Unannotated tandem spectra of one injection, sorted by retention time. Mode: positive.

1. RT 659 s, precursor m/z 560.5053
140.0743 (10) 225.1265 (12) 275.2774 (12) 290.1805 (14) 294.2276 (10) 306.2617 (10) 355.0890 (9) 355.1944 (7) 390.3210 (10) 466.4893 (9) 515.3154 (12) 517.4547 (11) 521.3831 (12) 537.3668 (14) 557.5092 (9) 558.4135 (9) 558.4707 (15) 560.5084 (100)

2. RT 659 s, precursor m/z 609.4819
124.0880 (14) 150.1308 (17) 211.1288 (10) 276.1853 (14) 276.2951 (8) 282.2883 (29) 310.3118 (11) 327.2226 (100) 328.2295 (52) 331.2570 (10) 341.2827 (8) 348.3232 (11) 351.0712 (9) 539.4633 (9) 539.5317 (10) 565.4661 (10) 606.6042 (8) 607.5656 (11)

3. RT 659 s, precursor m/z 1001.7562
164.0106 (60) 197.1314 (82) 248.1318 (85) 258.1125 (79) 264.8843 (64) 325.1704 (61) 351.2927 (59) 355.0626 (85) 575.4987 (62) 587.5771 (61) 628.5043 (57) 655.4482 (60) 718.3602 (64) 771.4930 (61) 879.6614 (70) 931.6580 (57) 999.7300 (100) 999.8291 (64)

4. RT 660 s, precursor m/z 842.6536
118.9792 (5) 137.0695 (8) 181.0882 (6) 207.1186 (5) 259.1553 (5) 267.1157 (5) 292.0910 (4) 376.2525 (8) 391.2888 (4) 514.2219 (4) 537.0054 (4) 618.4105 (9) 661.5665 (4) 730.5201 (9) 731.5257 (7) 757.0088 (6) 840.7102 (5) 842.6550 (100)

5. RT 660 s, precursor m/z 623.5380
113.0700 (11) 115.0897 (65) 169.0378 (10) 173.0206 (12) 176.1077 (11) 185.0169 (12) 226.0501 (11) 267.0983 (10) 306.2374 (10) 323.2732 (18) 324.2650 (21) 341.2629 (10) 377.0130 (10) 382.2689 (12) 540.0201 (11) 602.0247 (12) 621.5081 (11) 622.0308 (100)

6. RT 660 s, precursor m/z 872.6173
125.0879 (7) 174.1586 (9) 231.1264 (7) 235.0888 (7) 243.1790 (10) 311.2302 (6) 311.2725 (8) 371.2269 (12) 373.2617 (9) 573.4935 (7) 610.4612 (6) 655.4668 (6) 711.5209 (12) 712.5287 (12) 721.6365 (6) 869.6185 (17) 870.6331 (33) 872.6152 (100)

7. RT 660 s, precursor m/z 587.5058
149.1087 (20) 158.9947 (17) 175.1118 (17) 201.1253 (23) 266.2858 (14) 283.2715 (14) 304.2572 (22) 305.2375 (15) 306.2711 (18) 310.3119 (17) 332.2957 (24) 360.9650 (13) 420.4019 (13) 444.3533 (13) 539.4644 (20) 558.0027 (12) 584.5119 (22) 587.5123 (100)

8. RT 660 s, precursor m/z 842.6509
153.0199 (4) 187.0262 (5) 249.1346 (5) 265.9947 (5) 308.1411 (7) 353.2076 (5) 425.2921 (5) 504.4426 (5) 673.5400 (5) 685.4476 (7) 710.4040 (4) 729.5433 (6) 730.5320 (10) 730.6107 (5) 734.5196 (5) 801.4764 (8) 840.6570 (13) 842.6525 (100)

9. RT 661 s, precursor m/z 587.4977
167.9957 (7) 282.2746 (11) 308.2915 (7) 311.2430 (9) 312.2765 (10) 320.2942 (9) 332.2993 (12) 333.2922 (11) 506.2768 (7) 519.4581 (6) 520.3138 (5) 541.4595 (8) 556.3966 (7) 571.4092 (12) 584.4305 (8) 584.5091 (6) 585.4871 (5) 587.4990 (100)

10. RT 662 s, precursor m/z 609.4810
113.0956 (8) 123.0399 (10) 187.1493 (6) 310.3066 (20) 326.2964 (7) 327.1406 (6) 327.2283 (100) 328.2320 (23) 329.2353 (6) 330.2762 (9) 332.2917 (7) 442.4243 (6) 463.2322 (7) 563.5338 (6) 606.0291 (7) 606.4734 (6) 606.5075 (6) 609.4887 (21)

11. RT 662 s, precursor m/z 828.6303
149.1253 (14) 222.1586 (12) 281.0557 (11) 378.2725 (13) 379.2759 (11) 391.2801 (37) 392.2847 (11) 487.3603 (11) 575.4338 (19) 576.4205 (14) 667.5563 (17) 689.5316 (13) 695.6121 (14) 711.5315 (20) 741.4897 (12) 825.5022 (11) 826.7898 (15) 828.6328 (100)

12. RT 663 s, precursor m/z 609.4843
149.0538 (5) 268.2819 (6) 295.2273 (5) 308.2985 (11) 309.2978 (4) 310.3058 (35) 327.1686 (7) 327.2252 (100) 328.2283 (49) 331.3110 (6) 352.3001 (7) 519.1512 (4) 527.4022 (5) 606.4547 (6) 606.5046 (13) 607.3882 (7) 607.5140 (11) 609.4876 (40)

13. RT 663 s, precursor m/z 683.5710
115.0854 (93) 137.1305 (20) 208.1669 (15) 224.2182 (16) 227.0515 (21) 349.2955 (19) 351.2953 (15) 369.2990 (27) 370.3093 (19) 399.2976 (17) 401.3088 (18) 403.3163 (35) 411.0964 (17) 513.3387 (15) 527.3644 (16) 681.2687 (31) 681.5706 (35) 683.5623 (100)

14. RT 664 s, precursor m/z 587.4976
131.0841 (13) 222.1014 (9) 227.1777 (10) 245.2279 (8) 266.2758 (13) 303.2318 (7) 304.2555 (8) 305.2379 (25) 310.3120 (10) 312.3222 (7) 349.1626 (12) 454.4009 (11) 523.0081 (9) 544.4537 (11) 544.4949 (8) 584.5518 (9) 585.5162 (15) 587.4929 (100)

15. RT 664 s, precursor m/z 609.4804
251.0127 (6) 253.1054 (6) 281.2224 (6) 282.2722 (9) 308.2810 (8) 310.2654 (8) 310.3130 (9) 311.3098 (6) 327.2235 (100) 328.1989 (6) 328.2298 (18) 351.2450 (6) 372.0679 (6) 397.3311 (8) 592.5500 (7) 606.4370 (6) 607.5129 (8) 609.4764 (29)

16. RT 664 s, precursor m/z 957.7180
259.0598 (68) 283.2694 (61) 284.2612 (59) 303.2263 (78) 314.3356 (60) 335.1588 (69) 350.0511 (59) 394.2263 (73) 406.3045 (93) 414.2468 (90) 538.3623 (62) 605.4681 (80) 751.5910 (60) 823.4842 (77) 825.6065 (71) 885.7015 (72) 955.6340 (68) 955.6817 (100)

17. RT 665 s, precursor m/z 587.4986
191.1437 (6) 207.9944 (9) 228.1391 (10) 268.2611 (6) 300.2008 (9) 305.2357 (17) 306.2758 (8) 307.0825 (8) 310.3093 (20) 311.3621 (6) 420.3156 (7) 432.1659 (7) 543.4541 (7) 544.4537 (7) 550.5120 (7) 584.5198 (7) 585.5363 (7) 587.5036 (100)

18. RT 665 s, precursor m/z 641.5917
115.0880 (9) 267.1182 (11) 279.0714 (9) 283.2617 (8) 296.3029 (7) 310.2808 (6) 338.3388 (9) 341.2513 (11) 351.2991 (12) 369.3137 (9) 370.3173 (6) 513.3633 (7) 546.5756 (6) 575.2382 (7) 602.4434 (10) 609.4847 (7) 639.4717 (7) 641.5969 (100)

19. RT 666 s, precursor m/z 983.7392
167.1625 (2) 214.1136 (2) 239.2376 (2) 284.2738 (2) 309.2805 (3) 343.1811 (2) 346.2716 (2) 412.9759 (2) 632.2673 (2) 668.5777 (2) 699.5103 (2) 815.5802 (2) 969.7908 (2) 980.6746 (2) 980.7349 (2) 981.6803 (2) 981.7474 (2) 983.7328 (100)

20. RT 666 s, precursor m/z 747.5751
123.1156 (3) 169.0488 (3) 194.9983 (6) 327.2284 (7) 413.2683 (3) 523.3411 (4) 603.5109 (3) 609.4951 (3) 619.6252 (5) 635.4589 (9) 657.2426 (3) 711.5359 (11) 725.8275 (6) 743.5939 (4) 744.6757 (7) 745.5605 (16) 745.5936 (13) 747.5768 (100)

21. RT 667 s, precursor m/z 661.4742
115.0850 (24) 135.1128 (9) 159.1085 (9) 263.1571 (7) 301.0626 (9) 310.3085 (12) 333.2873 (8) 340.1498 (7) 341.3501 (7) 369.2684 (7) 483.2735 (9) 553.4151 (7) 614.4910 (9) 639.3175 (8) 658.4431 (7) 658.4995 (8) 658.6150 (10) 661.4786 (100)

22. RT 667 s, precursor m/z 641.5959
145.1010 (9) 159.0782 (7) 199.0618 (8) 207.1252 (9) 324.2276 (11) 337.1143 (7) 367.3623 (9) 385.3035 (6) 387.2964 (7) 388.3534 (6) 503.3509 (7) 504.3328 (7) 514.3590 (6) 595.5670 (6) 638.6127 (9) 638.7912 (7) 639.5228 (6) 641.5933 (100)

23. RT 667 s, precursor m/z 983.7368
232.0815 (2) 277.8892 (2) 283.2647 (6) 305.2985 (2) 309.2714 (2) 311.2950 (2) 315.2359 (2) 330.2124 (2) 554.5016 (2) 592.5928 (2) 667.5934 (2) 916.7006 (2) 937.7106 (2) 938.8160 (2) 965.1032 (2) 979.7897 (2) 981.7100 (2) 983.7424 (100)

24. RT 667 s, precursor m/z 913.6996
235.1833 (7) 253.0547 (7) 255.1126 (6) 396.2715 (6) 449.2074 (8) 501.3987 (5) 581.4385 (5) 587.5180 (5) 712.5452 (6) 713.5392 (6) 735.4844 (6) 745.6605 (5) 779.6063 (7) 790.9513 (6) 910.4531 (6) 910.5562 (9) 911.7532 (7) 913.6985 (100)

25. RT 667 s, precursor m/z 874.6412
146.9790 (9) 224.0661 (8) 226.0713 (10) 291.2014 (8) 469.2622 (8) 533.2396 (9) 578.3658 (26) 600.5301 (8) 712.5157 (12) 717.4758 (8) 737.5197 (8) 830.6647 (8) 870.5757 (11) 871.6675 (10) 872.6064 (31) 873.0728 (9) 873.1356 (21) 874.6357 (100)

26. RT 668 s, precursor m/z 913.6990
150.1341 (6) 236.1718 (7) 275.1938 (7) 281.2490 (6) 402.1309 (9) 426.2752 (7) 613.5063 (6) 629.3596 (6) 643.1113 (6) 711.5432 (6) 712.5290 (9) 737.6461 (7) 786.6285 (13) 910.4161 (7) 910.6672 (8) 911.5542 (10) 911.6863 (8) 913.7030 (100)

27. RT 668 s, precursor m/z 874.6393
144.0208 (13) 199.1710 (11) 352.2772 (11) 375.2236 (12) 575.5323 (11) 578.3668 (19) 587.4968 (16) 675.4628 (12) 702.5953 (11) 711.5284 (14) 805.5120 (12) 870.4903 (13) 870.6087 (17) 871.5837 (11) 872.6136 (17) 872.6985 (16) 873.1190 (21) 874.6374 (100)

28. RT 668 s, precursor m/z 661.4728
115.0807 (10) 117.9619 (13) 147.1205 (12) 203.0163 (9) 303.9660 (9) 310.3120 (9) 311.3119 (15) 323.2934 (9) 351.2904 (17) 361.1958 (10) 376.3290 (16) 514.4385 (10) 575.3746 (11) 593.4898 (10) 617.5008 (10) 658.5701 (8) 659.4982 (9) 661.4703 (100)

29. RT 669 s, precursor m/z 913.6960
117.9572 (9) 121.1029 (10) 158.9628 (14) 234.1097 (11) 244.0551 (11) 253.1877 (10) 284.2553 (9) 441.2851 (8) 501.3544 (10) 577.5035 (12) 728.6212 (8) 892.5773 (15) 910.6345 (9) 910.6823 (9) 911.5519 (13) 911.5986 (9) 911.6694 (21) 913.7072 (100)

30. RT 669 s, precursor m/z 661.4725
115.0873 (44) 116.0682 (17) 136.0642 (13) 151.0857 (12) 335.2733 (12) 351.3024 (28) 369.3052 (30) 376.3182 (19) 411.3484 (13) 549.4395 (15) 591.4940 (19) 592.4916 (20) 595.4387 (17) 621.4666 (12) 659.2703 (16) 659.4193 (21) 659.5455 (13) 661.4799 (100)

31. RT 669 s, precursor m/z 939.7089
122.9864 (7) 126.0745 (8) 199.1428 (5) 217.1016 (15) 221.1359 (6) 273.0780 (6) 299.1861 (6) 320.2163 (7) 655.4696 (6) 711.5167 (7) 765.5790 (5) 811.6557 (8) 812.6815 (5) 874.6238 (9) 875.6316 (5) 937.5624 (7) 937.6172 (10) 939.7092 (100)

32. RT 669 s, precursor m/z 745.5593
111.1151 (9) 194.9992 (14) 211.0502 (8) 231.1467 (8) 265.2575 (8) 327.2804 (8) 441.2491 (11) 550.5021 (9) 589.5253 (11) 603.5201 (7) 604.5264 (12) 609.4878 (11) 633.4354 (32) 711.5269 (24) 726.8171 (11) 727.5612 (9) 743.5229 (8) 745.5557 (100)

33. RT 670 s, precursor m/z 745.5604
121.1017 (10) 125.0940 (13) 194.9976 (37) 327.2256 (10) 391.2950 (10) 427.2223 (10) 503.2834 (14) 601.5067 (10) 609.4877 (15) 633.4447 (35) 634.4299 (20) 634.4664 (14) 635.4606 (11) 701.4832 (14) 706.4598 (10) 711.5209 (21) 743.5878 (16) 745.5638 (100)

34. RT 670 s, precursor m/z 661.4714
151.9531 (17) 167.9928 (16) 261.2169 (10) 281.1849 (16) 292.1679 (14) 298.2674 (14) 301.0651 (11) 310.3130 (13) 352.2856 (16) 362.3622 (12) 369.3055 (19) 383.3304 (10) 614.4762 (11) 624.0096 (11) 658.4701 (17) 658.5859 (15) 659.5012 (10) 661.4720 (100)

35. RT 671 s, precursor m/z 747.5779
117.9592 (5) 175.0805 (5) 195.0015 (10) 335.1587 (5) 394.3688 (4) 427.2221 (7) 523.3311 (6) 604.5319 (7) 631.4774 (5) 633.4307 (12) 635.4389 (11) 635.4603 (10) 636.4458 (6) 711.5239 (6) 711.5762 (5) 745.4767 (4) 745.5686 (31) 747.5752 (100)

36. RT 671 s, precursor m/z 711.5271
135.1124 (4) 163.1138 (5) 219.1755 (5) 245.0939 (4) 302.1634 (4) 343.2248 (10) 343.3923 (4) 378.2936 (4) 399.2966 (5) 413.2735 (100) 413.3590 (4) 414.2152 (4) 414.2807 (8) 417.3093 (7) 483.3579 (4) 643.5388 (6) 708.5969 (4) 711.5284 (83)

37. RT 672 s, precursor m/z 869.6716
170.1097 (7) 194.0664 (6) 281.0906 (8) 284.2673 (7) 318.1303 (6) 328.2374 (6) 347.1406 (5) 408.3402 (7) 701.6390 (5) 737.5345 (6) 758.5108 (5) 795.6187 (6) 824.5250 (6) 849.6689 (5) 867.5375 (8) 867.6571 (5) 867.7136 (10) 869.6719 (100)

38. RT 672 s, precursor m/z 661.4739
115.0945 (18) 136.0839 (13) 157.1351 (13) 167.9943 (12) 179.0410 (14) 311.3217 (19) 335.3132 (12) 369.3138 (35) 376.3233 (13) 381.3766 (16) 488.3419 (14) 593.5251 (12) 606.4996 (12) 613.5369 (12) 619.4805 (11) 658.5367 (28) 659.3145 (11) 661.4750 (100)

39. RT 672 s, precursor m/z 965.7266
119.0783 (3) 205.1285 (4) 209.1593 (4) 284.0465 (3) 309.2767 (4) 310.2888 (8) 317.2225 (4) 498.3770 (3) 552.3703 (3) 695.4507 (4) 695.5175 (3) 735.5947 (4) 738.6403 (3) 847.7139 (3) 897.7303 (3) 899.7567 (3) 962.6578 (3) 965.7252 (100)

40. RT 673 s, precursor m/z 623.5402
95.0876 (14) 115.0856 (53) 116.0949 (16) 209.1951 (11) 237.2296 (13) 290.9258 (10) 297.1339 (10) 308.2957 (12) 323.2638 (22) 333.2934 (23) 341.2888 (12) 342.2693 (11) 353.2789 (10) 539.9999 (10) 558.0081 (11) 621.3707 (17) 622.0247 (100) 623.5467 (10)

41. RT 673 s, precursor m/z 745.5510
190.1824 (22) 194.9991 (100) 310.2758 (21) 311.2839 (19) 390.1614 (21) 413.2678 (22) 521.3105 (26) 547.3790 (22) 550.4760 (20) 603.5232 (36) 603.5535 (28) 604.5387 (23) 633.3943 (35) 633.4308 (31) 636.4426 (19) 701.4363 (20) 712.5424 (36) 742.5932 (24)

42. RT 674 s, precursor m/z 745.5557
167.9921 (10) 169.0484 (11) 194.9980 (34) 247.1014 (10) 259.1816 (11) 391.3310 (11) 413.2989 (13) 521.3071 (18) 522.2916 (13) 523.3232 (12) 604.5482 (11) 633.4321 (60) 634.4456 (15) 635.4616 (14) 675.4395 (13) 712.5460 (12) 743.5959 (13) 745.5626 (100)

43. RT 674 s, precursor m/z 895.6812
170.1012 (5) 213.1089 (3) 217.1031 (10) 223.1481 (3) 231.1566 (4) 355.2896 (3) 359.3149 (4) 554.1419 (4) 683.5585 (4) 765.5530 (3) 774.5690 (3) 853.5954 (6) 853.6448 (3) 854.6177 (5) 854.8726 (3) 893.6231 (5) 893.7352 (7) 895.6788 (100)

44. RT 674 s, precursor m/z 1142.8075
442.1700 (13) 463.1698 (11) 478.2111 (16) 499.3179 (13) 519.3526 (9) 525.1382 (10) 587.6575 (10) 616.3757 (10) 671.5289 (10) 689.5466 (19) 690.5548 (9) 694.5927 (9) 748.3040 (9) 973.1005 (12) 1010.4174 (9) 1138.4651 (11) 1140.8055 (23) 1142.8024 (100)

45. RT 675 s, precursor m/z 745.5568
105.0667 (11) 195.0007 (27) 213.1541 (12) 326.2147 (14) 369.1993 (13) 409.1787 (20) 448.2465 (11) 521.3057 (17) 604.5287 (20) 627.5010 (11) 633.4406 (26) 635.4497 (25) 701.4475 (28) 702.4769 (14) 711.5491 (22) 712.5387 (13) 731.5035 (12) 745.5581 (100)

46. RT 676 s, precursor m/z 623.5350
105.0729 (8) 115.0832 (44) 116.0640 (8) 159.0748 (21) 324.2504 (9) 333.2887 (10) 341.2422 (14) 341.2850 (14) 342.2836 (8) 352.2850 (14) 352.3702 (10) 413.9846 (9) 455.9929 (8) 459.3815 (8) 539.9965 (10) 558.0055 (8) 622.0285 (100) 623.5345 (15)

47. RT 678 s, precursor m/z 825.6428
153.0557 (6) 173.0760 (5) 199.1438 (6) 215.1196 (5) 217.1170 (7) 228.0941 (9) 231.0056 (6) 273.1281 (6) 282.2068 (5) 284.2719 (6) 343.2331 (6) 610.4513 (5) 711.5354 (14) 757.5516 (7) 795.5400 (12) 823.4789 (7) 823.6537 (14) 825.6422 (100)

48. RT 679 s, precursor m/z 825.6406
211.0240 (8) 213.1053 (7) 244.9781 (8) 330.1911 (8) 352.1838 (9) 378.3121 (6) 475.3692 (5) 480.3214 (6) 636.3726 (7) 657.4811 (8) 711.5284 (22) 752.5022 (5) 762.5798 (5) 822.6311 (5) 822.9454 (11) 823.4600 (5) 823.6429 (5) 825.6389 (100)

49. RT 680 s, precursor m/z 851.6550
118.9651 (4) 133.1034 (5) 237.1121 (4) 273.0499 (5) 309.1384 (5) 379.3584 (5) 400.3167 (6) 575.2876 (5) 589.5164 (4) 647.4272 (6) 689.5985 (4) 712.5218 (6) 714.4756 (4) 847.6493 (8) 848.6813 (4) 849.5352 (5) 849.6132 (7) 851.6562 (100)

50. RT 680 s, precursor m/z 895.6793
206.1405 (14) 217.0988 (12) 218.1045 (11) 233.1894 (10) 281.1870 (10) 317.0888 (10) 321.2325 (10) 331.2126 (10) 358.9719 (13) 417.2275 (10) 428.2604 (10) 539.2390 (10) 561.1691 (11) 732.6337 (10) 891.7084 (10) 893.7452 (14) 894.1492 (10) 895.6797 (100)

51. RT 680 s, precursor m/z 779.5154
140.1109 (11) 158.9680 (10) 178.9666 (11) 266.1544 (8) 340.1900 (8) 341.1867 (10) 412.3320 (7) 413.2772 (22) 449.2595 (8) 471.3589 (10) 494.4281 (13) 711.5270 (100) 712.5362 (33) 713.5551 (17) 739.4839 (11) 758.1795 (9) 777.5455 (7) 777.7885 (9)

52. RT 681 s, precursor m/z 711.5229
107.0483 (5) 117.0746 (8) 137.0663 (4) 164.0087 (6) 174.1330 (6) 177.0609 (7) 201.0605 (6) 317.2022 (5) 343.2195 (8) 344.2096 (7) 413.2726 (58) 414.2791 (20) 415.2878 (8) 431.3749 (4) 519.3358 (5) 667.5040 (6) 709.5787 (8) 711.5246 (100)

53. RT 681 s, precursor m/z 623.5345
115.0906 (25) 121.1015 (16) 200.0192 (17) 231.2092 (13) 252.2275 (13) 277.2716 (18) 298.2740 (13) 319.2597 (12) 323.2731 (20) 324.2814 (12) 341.2324 (12) 368.2431 (14) 393.9878 (19) 475.9991 (14) 581.4252 (13) 621.5698 (14) 622.0294 (100) 623.5294 (27)

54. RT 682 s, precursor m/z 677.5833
96.0954 (5) 115.0887 (49) 116.0718 (8) 116.0948 (5) 133.0982 (9) 135.1172 (5) 263.2380 (10) 331.3195 (5) 351.2988 (6) 359.3057 (9) 376.3267 (5) 377.3180 (29) 378.3024 (34) 395.3293 (17) 397.3322 (9) 413.3365 (6) 675.4950 (100) 677.5862 (43)

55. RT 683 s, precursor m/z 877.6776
209.1308 (3) 281.1296 (3) 309.2753 (4) 322.2224 (3) 437.4016 (2) 466.2285 (2) 491.3730 (3) 528.0795 (2) 575.5383 (3) 711.5408 (5) 790.6381 (3) 797.4900 (2) 811.5156 (3) 873.5825 (3) 873.7339 (3) 874.6755 (2) 875.6560 (2) 877.6730 (100)

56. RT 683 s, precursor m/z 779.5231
112.9992 (19) 121.0981 (19) 124.0850 (18) 146.9842 (24) 164.0062 (17) 413.2850 (32) 423.4035 (18) 427.3404 (16) 473.1760 (16) 510.3282 (15) 641.5362 (14) 658.8027 (16) 709.5499 (22) 711.5330 (100) 712.4744 (17) 712.5264 (87) 729.5955 (19) 776.5256 (14)

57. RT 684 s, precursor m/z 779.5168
124.1086 (13) 125.0778 (14) 161.0262 (17) 163.1476 (12) 169.9881 (17) 177.0130 (12) 413.2834 (23) 425.2615 (23) 612.6448 (13) 681.7766 (12) 711.5279 (100) 712.4421 (14) 712.5258 (86) 713.5157 (12) 734.5408 (13) 739.4449 (12) 746.0347 (16) 777.5916 (14)

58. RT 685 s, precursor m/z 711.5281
109.1099 (6) 137.0662 (6) 164.0065 (5) 317.2096 (12) 318.2292 (7) 343.2307 (12) 376.3042 (11) 377.2886 (6) 377.3163 (6) 413.2290 (6) 413.2794 (100) 414.2763 (25) 528.3580 (12) 560.4678 (5) 653.5154 (7) 708.5952 (5) 709.5674 (12) 711.5261 (90)

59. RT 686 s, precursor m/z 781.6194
169.0824 (9) 203.0424 (12) 220.0297 (12) 411.1776 (9) 413.2732 (14) 414.2939 (10) 641.5291 (11) 691.4943 (10) 705.5625 (10) 711.5319 (74) 712.5353 (36) 713.4491 (11) 713.5119 (25) 717.5718 (9) 725.8270 (11) 747.5186 (10) 779.5759 (10) 781.6123 (100)

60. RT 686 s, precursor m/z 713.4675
137.0694 (15) 163.1087 (4) 164.0080 (4) 205.1280 (4) 239.2359 (4) 343.2232 (12) 399.3001 (5) 413.2006 (5) 413.2780 (64) 414.2800 (27) 417.3218 (8) 439.2830 (4) 527.3711 (4) 600.4928 (4) 601.4841 (6) 675.5011 (9) 711.5356 (77) 713.4717 (100)

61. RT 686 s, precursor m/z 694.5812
99.0702 (7) 115.0861 (100) 116.0731 (12) 116.0911 (19) 359.3121 (7) 377.3152 (36) 378.3005 (24) 379.3144 (12) 391.2921 (10) 393.3056 (7) 395.3267 (26) 401.2332 (10) 527.3621 (11) 576.4695 (7) 690.5623 (9) 691.5555 (26) 692.5696 (13) 694.5834 (21)

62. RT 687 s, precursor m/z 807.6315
101.0820 (7) 112.0742 (5) 128.0648 (6) 135.1173 (5) 270.0301 (4) 283.9836 (4) 310.2460 (4) 345.1909 (4) 352.3028 (4) 470.9380 (4) 486.2690 (5) 531.3422 (4) 671.5571 (5) 675.5033 (6) 695.4130 (4) 737.5358 (4) 762.5679 (6) 807.6351 (100)

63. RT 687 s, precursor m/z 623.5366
115.0856 (31) 135.0798 (10) 180.1057 (11) 217.1018 (9) 223.1023 (11) 253.2286 (7) 290.9568 (8) 312.9322 (10) 340.3204 (13) 350.2644 (8) 352.0104 (8) 352.9510 (9) 428.3513 (8) 475.9894 (14) 558.0215 (8) 621.5425 (15) 622.0363 (100) 623.5333 (11)

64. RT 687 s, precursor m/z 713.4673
120.9625 (3) 137.0670 (6) 343.2551 (4) 361.2509 (3) 402.2322 (3) 413.2724 (26) 414.2771 (10) 417.3146 (3) 527.3638 (5) 601.4741 (3) 653.5245 (3) 675.4845 (9) 676.4968 (3) 709.6036 (3) 710.5548 (3) 711.4427 (6) 711.5317 (49) 713.4680 (100)

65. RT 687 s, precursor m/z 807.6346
141.1009 (2) 168.0067 (4) 168.9997 (3) 201.1535 (3) 209.0163 (3) 218.1876 (3) 259.0619 (3) 268.1278 (3) 270.1220 (2) 329.2021 (3) 336.2996 (3) 439.2753 (3) 579.1779 (2) 588.5521 (2) 675.5070 (3) 711.4996 (3) 737.5323 (3) 807.6320 (100)

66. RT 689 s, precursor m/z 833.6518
143.0764 (3) 182.1842 (2) 219.1872 (3) 299.1207 (2) 351.2824 (2) 369.3098 (3) 506.3015 (2) 545.0124 (3) 557.4232 (2) 561.1878 (2) 575.4634 (2) 643.9550 (2) 667.5535 (3) 689.5472 (2) 733.3679 (2) 765.4631 (3) 815.6707 (2) 833.6481 (100)

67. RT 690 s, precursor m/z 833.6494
115.9665 (2) 116.0757 (3) 132.9857 (1) 182.1904 (2) 230.0936 (2) 251.1948 (2) 351.3004 (3) 369.3037 (2) 387.3415 (2) 575.4710 (2) 581.3766 (2) 588.5439 (2) 666.6016 (2) 667.5607 (5) 668.5654 (2) 689.5618 (3) 699.4023 (2) 833.6434 (100)

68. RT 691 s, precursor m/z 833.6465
115.0865 (3) 118.0714 (1) 141.0376 (2) 143.1524 (1) 179.1205 (1) 181.9945 (1) 237.2238 (1) 251.0057 (2) 255.0957 (1) 309.2787 (1) 351.2994 (2) 667.5471 (2) 668.5691 (2) 671.5308 (2) 689.5117 (1) 803.4512 (1) 831.5943 (1) 833.6498 (100)

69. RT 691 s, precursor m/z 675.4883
95.0898 (4) 115.0871 (22) 116.0909 (4) 133.0949 (3) 137.0678 (9) 159.0759 (3) 263.2312 (3) 334.3092 (3) 377.3151 (21) 378.3027 (6) 379.2977 (3) 391.2977 (4) 395.3276 (18) 396.3376 (5) 397.3375 (5) 559.4603 (3) 673.5469 (18) 675.4856 (100)

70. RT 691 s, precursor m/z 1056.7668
158.9611 (8) 179.0322 (8) 201.1146 (6) 248.9068 (7) 281.1375 (8) 360.1768 (8) 434.1858 (6) 617.4167 (8) 628.5159 (6) 712.5270 (10) 733.4430 (7) 809.6504 (7) 821.8854 (7) 997.7648 (7) 1052.7441 (8) 1054.5393 (7) 1054.7531 (10) 1056.7690 (100)

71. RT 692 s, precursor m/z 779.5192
124.0880 (39) 184.0727 (14) 286.0820 (17) 373.1327 (12) 413.2713 (14) 431.1402 (12) 472.3589 (13) 653.6257 (16) 691.4885 (12) 711.2775 (20) 711.5303 (100) 712.5337 (39) 713.4694 (43) 713.5372 (24) 714.4592 (19) 715.4769 (19) 725.4486 (11) 751.5336 (14)

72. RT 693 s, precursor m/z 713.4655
137.0645 (2) 245.0953 (1) 343.2164 (2) 413.2741 (22) 414.2754 (3) 417.3023 (2) 418.3052 (2) 527.3523 (4) 528.3663 (3) 601.4843 (3) 642.3660 (1) 643.5404 (3) 644.5439 (2) 675.4916 (8) 699.0350 (2) 711.4396 (3) 711.5212 (26) 713.4650 (100)

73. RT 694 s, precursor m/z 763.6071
110.0724 (6) 115.9651 (5) 116.0726 (5) 120.9849 (5) 124.0872 (5) 161.1449 (6) 163.9739 (5) 164.0095 (10) 344.2574 (5) 502.3983 (8) 603.5251 (6) 625.5014 (5) 692.5276 (5) 695.5219 (7) 723.4938 (7) 725.4677 (6) 760.6320 (6) 763.6100 (100)

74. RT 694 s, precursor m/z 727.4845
97.1202 (11) 100.0407 (12) 162.1063 (11) 226.1305 (12) 241.0705 (12) 415.2311 (14) 418.3178 (9) 455.3125 (9) 565.3412 (11) 589.5291 (9) 604.5057 (9) 685.4422 (11) 704.9722 (12) 725.2758 (9) 725.4597 (48) 725.5477 (16) 725.8348 (21) 727.4783 (100)

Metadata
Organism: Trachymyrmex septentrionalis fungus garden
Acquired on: maXis
Preparation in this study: Fungus garden extracted with DCM:MeOH 2:1; UPLC on Kinetex 1.7 um C18 column (50x2.1 mm) with maXis Q-TOF (Bruker) ESI MS/MS.
Sample: material: fungus garden; method: C18 UHPLC, maXis Q-TOF ESI; extract: DCM:MeOH 2:1
Data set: 20180213 NSF FGA metadata MassIVE
